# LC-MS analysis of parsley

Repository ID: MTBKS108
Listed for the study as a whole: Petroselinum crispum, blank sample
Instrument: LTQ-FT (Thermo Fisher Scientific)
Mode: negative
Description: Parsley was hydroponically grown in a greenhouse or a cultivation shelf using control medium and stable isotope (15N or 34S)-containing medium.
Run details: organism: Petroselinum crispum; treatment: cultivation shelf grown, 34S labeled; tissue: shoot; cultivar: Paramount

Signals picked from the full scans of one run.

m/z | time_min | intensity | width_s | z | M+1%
823.354 | 89.21 | 4.5e4 | 21 | 1 | 46
869.360 | 89.21 | 3.4e4 | 21 | 1 | 47
537.328 | 89.82 | 6.2e4 | 23 | 1 | 24
504.310 | 89.87 | 3.1e4 | 29 | 1 | 27
394.207 | 89.99 | 5.7e4 | 47 | 1 | 17
753.405 | 90.47 | 1.1e5 | 18 | 1 | 39
869.490 | 91.19 | 5.3e4 | 56 | 1 | 45
916.499 | 91.27 | 3.8e4 | 61 | 1 | 31
685.380 | 91.31 | 6.0e4 | 26 | 1 | 35
915.495 | 91.40 | 8.4e4 | 61 | - | -
430.973 | 91.45 | 7.3e4 | 50 | 1 | 9
494.969 | 91.45 | 5.6e4 | 50 | 1 | 10
711.396 | 91.80 | 5.2e4 | 24 | 1 | 38
753.406 | 92.74 | 2.2e4 | 21 | 1 | 38
1035.664 | 93.47 | 4.3e4 | 48 | 1 | 57
480.310 | 93.47 | 2.4e4 | 69 | 1 | 24
503.278 | 93.89 | 3.7e4 | 21 | 1 | 28
566.346 | 94.02 | 3.5e4 | 64 | - | -
751.376 | 94.06 | 2.4e4 | 18 | 1 | 33
716.386 | 94.40 | 2.7e4 | 36 | - | -
715.383 | 94.53 | 7.6e4 | 36 | - | -
743.422 | 94.53 | 2.6e4 | 34 | 1 | 42
579.264 | 95.24 | 5.6e4 | 50 | 1 | 26
663.426 | 95.67 | 1.0e5 | 32 | 1 | 39
725.411 | 96.07 | 4.4e4 | 27 | 1 | 37
823.485 | 96.07 | 2.6e4 | 24 | 1 | 48
679.406 | 96.12 | 6.2e4 | 32 | 1 | 38
527.322 | 96.34 | 9.0e4 | 21 | 1 | 26
845.485 | 96.56 | 3.0e4 | 18 | 1 | 51
737.411 | 96.69 | 3.4e4 | 21 | 1 | 38
799.500 | 96.69 | 3.2e4 | 26 | 1 | 50
845.484 | 97.09 | 6.9e4 | 19 | 1 | 50
921.537 | 97.27 | 2.9e4 | 24 | 1 | 51
823.485 | 97.58 | 6.5e4 | 48 | 1 | 50
845.484 | 97.67 | 6.4e4 | 19 | 1 | 49
801.371 | 97.71 | 2.2e4 | 21 | 1 | 43
1088.796 | 98.33 | 3.6e4 | 16 | 1 | 70
804.506 | 98.33 | 2.9e4 | 16 | 1 | 44
727.427 | 98.50 | 6.5e4 | 34 | 1 | 38
681.422 | 98.68 | 4.0e4 | 31 | 1 | 30
